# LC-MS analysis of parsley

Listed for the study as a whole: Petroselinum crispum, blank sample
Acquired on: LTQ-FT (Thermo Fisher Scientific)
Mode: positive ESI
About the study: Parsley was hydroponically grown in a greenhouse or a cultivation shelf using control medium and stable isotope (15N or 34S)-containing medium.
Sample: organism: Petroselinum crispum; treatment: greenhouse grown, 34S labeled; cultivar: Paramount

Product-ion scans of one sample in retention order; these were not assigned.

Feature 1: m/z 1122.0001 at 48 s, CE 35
**dominant (> 60 %)** 990.0034
**major (25–60 %)** 877.9473, 889.9590
**minor (5–25 %)** 665.9835, 766.1937, 778.0459, 778.9855, 790.1963, 879.0811, 970.0900, 990.9189
**trace (≤ 5 %)** 678.1263, 891.0449

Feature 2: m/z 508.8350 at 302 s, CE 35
**dominant (> 60 %)** 467.8577
**minor (5–25 %)** 463.1519, 484.5724, 485.5186, 490.3989, 491.2482, 497.2426
**trace (≤ 5 %)** 300.7572, 350.0850, 396.6564, 404.9661, 405.9153, 419.1230, 420.0153, 449.9257, 464.8096, 471.4963, 472.5485, 478.1553, 488.0803, 489.3177, 494.8397, 498.3969, 500.3987

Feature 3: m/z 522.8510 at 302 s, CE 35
**dominant (> 60 %)** 504.3497, 505.3541
**minor (5–25 %)** 161.1190, 391.9369, 432.2055, 476.8914, 478.7293, 481.0829, 488.0902, 502.1686, 503.4062, 510.7551, 513.5883
**trace (≤ 5 %)** 227.0939, 243.2908, 285.9257, 316.3452, 458.0229, 459.0415, 467.2529, 475.4028, 487.4757, 494.8648, 497.6754, 500.9505, 506.1837, 509.0823, 520.6154

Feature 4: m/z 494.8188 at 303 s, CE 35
**dominant (> 60 %)** 453.7636, 482.6915
**major (25–60 %)** 177.0453, 199.2488, 221.1185, 243.0657, 471.8924, 476.3541, 477.2974
**minor (5–25 %)** 265.0742, 273.7989, 309.0227, 315.0403, 345.2173, 353.0284, 379.4070, 404.8716, 407.0727, 435.2129, 437.1843, 440.2804, 450.3399, 466.0429, 468.2475, 480.8211, 483.3470, 485.3562, 492.6574

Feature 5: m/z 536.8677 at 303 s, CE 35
**dominant (> 60 %)** 520.5034
**major (25–60 %)** 423.7979, 483.2842, 501.7686, 518.4780, 519.4236
**minor (5–25 %)** 199.9025, 261.2648, 263.0963, 265.7059, 304.7845, 306.7704, 335.3853, 337.7726, 361.8167, 377.6715, 403.1035, 455.4125, 464.7872, 475.1359, 480.5394, 484.0995, 503.2868, 507.4568, 514.2952, 521.5176, 522.3746, 527.5533

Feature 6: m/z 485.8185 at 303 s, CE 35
**dominant (> 60 %)** 444.1903, 444.8297, 462.3569, 467.1558, 468.2855
**major (25–60 %)** 207.0482, 233.1631, 241.0104, 261.2283, 277.2430, 327.7849, 412.7138, 413.3976, 424.1311, 442.8527, 470.0785, 474.4831, 476.3492, 477.1214
**minor (5–25 %)** 290.9270, 363.2253, 369.2350, 384.2397, 395.2823, 427.0693, 436.4665, 441.3388, 468.9766

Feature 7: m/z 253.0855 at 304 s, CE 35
**dominant (> 60 %)** 151.0481
**major (25–60 %)** 211.8106
**minor (5–25 %)** 129.0012, 151.8909, 195.0709, 197.0354, 207.0428, 217.1673, 225.1758, 235.1148, 238.1037
**trace (≤ 5 %)** 88.9679, 103.0544, 123.0866, 177.0796, 178.9540, 183.1338, 185.0806, 193.0316, 208.1205, 232.2072

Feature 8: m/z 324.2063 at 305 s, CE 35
**dominant (> 60 %)** 268.0947
**trace (≤ 5 %)** 212.1301

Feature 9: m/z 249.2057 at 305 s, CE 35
**dominant (> 60 %)** 172.9768
**major (25–60 %)** 114.9218
**minor (5–25 %)** 116.9575, 174.9143, 193.1181, 202.9565, 231.0258
**trace (≤ 5 %)** 190.8786, 204.8356, 207.9690, 220.8977

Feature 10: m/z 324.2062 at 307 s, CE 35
**dominant (> 60 %)** 268.1661
**trace (≤ 5 %)** 212.1097

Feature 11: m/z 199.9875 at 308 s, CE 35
**dominant (> 60 %)** 158.9249
**trace (≤ 5 %)** 182.1084

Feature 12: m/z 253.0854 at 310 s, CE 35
**dominant (> 60 %)** 151.0430, 211.9603, 235.1233
**major (25–60 %)** 238.0281
**minor (5–25 %)** 94.9286, 121.0486, 132.9568, 151.9187, 176.9376, 189.0116, 195.2331, 196.9888, 207.0801, 217.2066, 224.1362, 225.2385, 232.2259
**trace (≤ 5 %)** 109.0243, 112.9902, 129.1070, 157.0709, 167.0954, 179.0275, 193.0952, 194.1650, 208.2346, 208.9514, 234.0599

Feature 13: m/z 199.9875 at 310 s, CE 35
**dominant (> 60 %)** 158.8373

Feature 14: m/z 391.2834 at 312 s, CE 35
**dominant (> 60 %)** 148.9452
**major (25–60 %)** 150.0028, 166.9361, 279.9435
**minor (5–25 %)** 260.1460, 261.2295, 278.9152
**trace (≤ 5 %)** 262.0018, 375.0781, 384.2671

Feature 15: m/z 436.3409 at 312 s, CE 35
**dominant (> 60 %)** 391.0132
**minor (5–25 %)** 390.3076
**trace (≤ 5 %)** 149.0406, 395.2276, 418.6853

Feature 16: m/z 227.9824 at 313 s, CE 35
**dominant (> 60 %)** 186.8211
**trace (≤ 5 %)** 192.9919, 200.2070, 209.2490, 210.1387, 211.1443

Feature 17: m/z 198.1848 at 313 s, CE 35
**dominant (> 60 %)** 83.0138, 94.9769, 96.9659, 120.9524
**major (25–60 %)** 68.9578, 80.9925, 93.0104, 99.9944, 107.0574, 111.0214, 114.0543, 128.1216
**minor (5–25 %)** 67.0112, 70.9723, 71.9303, 78.9630, 84.9588, 85.9945, 109.0710, 110.0835, 125.1057, 135.0061, 138.9291, 153.8103, 156.0980, 157.0058, 163.0712, 180.1182

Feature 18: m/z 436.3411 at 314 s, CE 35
**dominant (> 60 %)** 390.9195
**trace (≤ 5 %)** 406.2556, 419.1336

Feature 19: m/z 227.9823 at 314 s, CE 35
**dominant (> 60 %)** 186.9466
**trace (≤ 5 %)** 175.0288, 209.0574, 210.0872, 211.1754

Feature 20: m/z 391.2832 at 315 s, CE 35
**dominant (> 60 %)** 148.8593
**major (25–60 %)** 149.8538
**minor (5–25 %)** 167.0269, 278.8583, 280.0273, 375.1914
**trace (≤ 5 %)** 168.0983, 260.2483, 260.9416, 351.9259

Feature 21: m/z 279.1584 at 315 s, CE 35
**dominant (> 60 %)** 149.0168, 261.1661
**minor (5–25 %)** 166.9154, 177.0698, 219.1678, 222.8844, 233.0008, 237.1269, 238.1112, 243.0885, 251.1017
**trace (≤ 5 %)** 82.9711, 100.9323, 125.1693, 152.9749, 169.0271, 187.1327, 193.0172, 200.9919, 219.9492, 234.7327, 262.0864

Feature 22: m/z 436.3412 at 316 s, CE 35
**dominant (> 60 %)** 390.9019
**trace (≤ 5 %)** 418.0937, 419.1944

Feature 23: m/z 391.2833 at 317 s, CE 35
**dominant (> 60 %)** 149.0500
**major (25–60 %)** 150.0965, 166.9817, 279.9794
**minor (5–25 %)** 168.0220, 261.0077, 261.8059, 278.7947, 380.8991
**trace (≤ 5 %)** 260.1940, 290.1969, 303.1053, 351.7866, 373.7657

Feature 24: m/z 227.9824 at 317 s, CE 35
**dominant (> 60 %)** 186.8541
**minor (5–25 %)** 210.1211
**trace (≤ 5 %)** 193.1817, 209.0695, 211.1648

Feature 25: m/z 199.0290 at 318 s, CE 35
**dominant (> 60 %)** 82.9699, 97.0041, 157.9546
**major (25–60 %)** 68.9452, 81.0332, 93.0498, 95.0227, 99.9849, 107.0148, 111.0626, 120.9809, 181.1049
**minor (5–25 %)** 67.0235, 70.9655, 72.0429, 79.0425, 84.0863, 85.1108, 85.9754, 96.0915, 109.0402, 114.0376, 124.9747, 128.1174, 134.9701, 139.0656, 152.9880, 163.1743

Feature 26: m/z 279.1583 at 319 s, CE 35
**dominant (> 60 %)** 148.9449, 261.1193
**major (25–60 %)** 166.9378, 233.0695, 238.0107
**minor (5–25 %)** 111.1342, 134.9041, 163.1238, 200.9552, 214.9243, 219.1671, 219.8594, 235.0408, 262.2311
**trace (≤ 5 %)** 108.8992, 120.9449, 140.9694, 147.1725, 160.8386, 179.1319, 203.2337, 208.9578, 217.1506, 225.9538, 247.3075, 252.7729, 255.9459, 263.0773

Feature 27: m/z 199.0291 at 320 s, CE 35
**dominant (> 60 %)** 82.9166, 97.0060, 157.9027
**major (25–60 %)** 68.9921, 81.0623, 92.9431, 94.9724, 107.0171, 111.0342, 120.9609, 181.0282
**minor (5–25 %)** 66.9800, 71.0160, 71.9212, 78.9882, 86.0214, 95.8708, 100.0249, 109.0362, 110.0986, 114.0398, 124.9987, 128.0092, 134.9912, 156.1621, 163.0422, 171.1011, 180.0654

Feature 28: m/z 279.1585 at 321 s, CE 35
**dominant (> 60 %)** 204.9418
**major (25–60 %)** 149.0150
**minor (5–25 %)** 166.9112, 232.9871, 237.2414, 243.2108, 261.1409
**trace (≤ 5 %)** 94.9443, 101.1302, 109.0620, 121.0845, 151.0661, 181.1368, 201.0934, 219.9478, 221.0128, 223.1120, 235.1600, 238.1509, 250.9260, 258.7187, 266.9947

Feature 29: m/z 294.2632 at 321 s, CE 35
**dominant (> 60 %)** 248.9680
**minor (5–25 %)** 252.9844, 275.9792
**trace (≤ 5 %)** 173.1374

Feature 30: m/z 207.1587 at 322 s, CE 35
**dominant (> 60 %)** 151.0002
**major (25–60 %)** 133.0416, 145.0251
**minor (5–25 %)** 88.9760, 160.9880, 189.0209
**trace (≤ 5 %)** 119.0568, 163.1126, 166.0373, 178.9971
